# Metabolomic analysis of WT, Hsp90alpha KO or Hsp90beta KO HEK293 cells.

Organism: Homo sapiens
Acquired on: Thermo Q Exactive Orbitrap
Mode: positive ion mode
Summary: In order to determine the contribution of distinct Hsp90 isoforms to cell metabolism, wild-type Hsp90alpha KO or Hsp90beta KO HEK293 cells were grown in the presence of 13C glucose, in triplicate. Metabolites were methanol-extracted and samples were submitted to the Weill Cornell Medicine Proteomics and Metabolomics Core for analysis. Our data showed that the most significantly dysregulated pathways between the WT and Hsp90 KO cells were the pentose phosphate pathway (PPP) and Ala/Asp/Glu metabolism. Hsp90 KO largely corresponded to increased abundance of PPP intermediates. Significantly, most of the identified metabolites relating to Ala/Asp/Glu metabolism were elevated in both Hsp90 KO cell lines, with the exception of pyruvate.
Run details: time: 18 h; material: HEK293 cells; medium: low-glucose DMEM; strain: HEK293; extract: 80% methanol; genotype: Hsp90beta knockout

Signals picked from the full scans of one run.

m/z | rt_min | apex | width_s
410.120 | 9.24 | 3.1e4 | 17
181.163 | 9.24 | 2.7e4 | 46
371.113 | 9.24 | 2.6e4 | 13
170.117 | 9.24 | 2.4e4 | 55
177.087 | 9.28 | 9.4e4 | 16
159.076 | 9.28 | 3.8e4 | 23
260.171 | 9.28 | 3.4e4 | 17
144.927 | 9.28 | 2.6e4 | 32
247.129 | 9.30 | 4.6e4 | 22
100.039 | 9.30 | 3.4e4 | 55
239.139 | 9.30 | 3.3e4 | 37
183.043 | 9.33 | 1.2e5 | 13
247.140 | 9.33 | 9.8e4 | 13
206.102 | 9.33 | 3.8e4 | 13
270.075 | 9.33 | 3.6e4 | 12
375.063 | 9.33 | 3.4e4 | 8
401.214 | 9.33 | 3.4e4 | 17
227.007 | 9.33 | 3.2e4 | 12
225.991 | 9.33 | 3.1e4 | 13
112.050 | 9.33 | 2.7e4 | 46
353.068 | 9.33 | 2.7e4 | 6
352.028 | 9.33 | 2.6e4 | 12
250.009 | 9.33 | 2.5e4 | 10
149.027 | 9.35 | 1.7e5 | 13
270.025 | 9.35 | 8.9e4 | 13
286.053 | 9.35 | 7.1e4 | 14
286.003 | 9.35 | 5.4e4 | 14
225.029 | 9.35 | 4.4e4 | 72
248.043 | 9.35 | 3.7e4 | 13
369.046 | 9.35 | 2.6e4 | 6
204.009 | 9.37 | 6.4e4 | 12
245.026 | 9.37 | 6.3e4 | 13
229.049 | 9.37 | 3.6e4 | 13
243.109 | 9.37 | 2.8e4 | 14
102.131 | 9.37 | 2.7e4 | 17
390.083 | 9.37 | 2.5e4 | 8
167.053 | 9.37 | 2.3e4 | 10
148.097 | 9.39 | 1.1e5 | 35
374.106 | 9.39 | 3.4e4 | 9
252.144 | 9.39 | 2.9e4 | 57
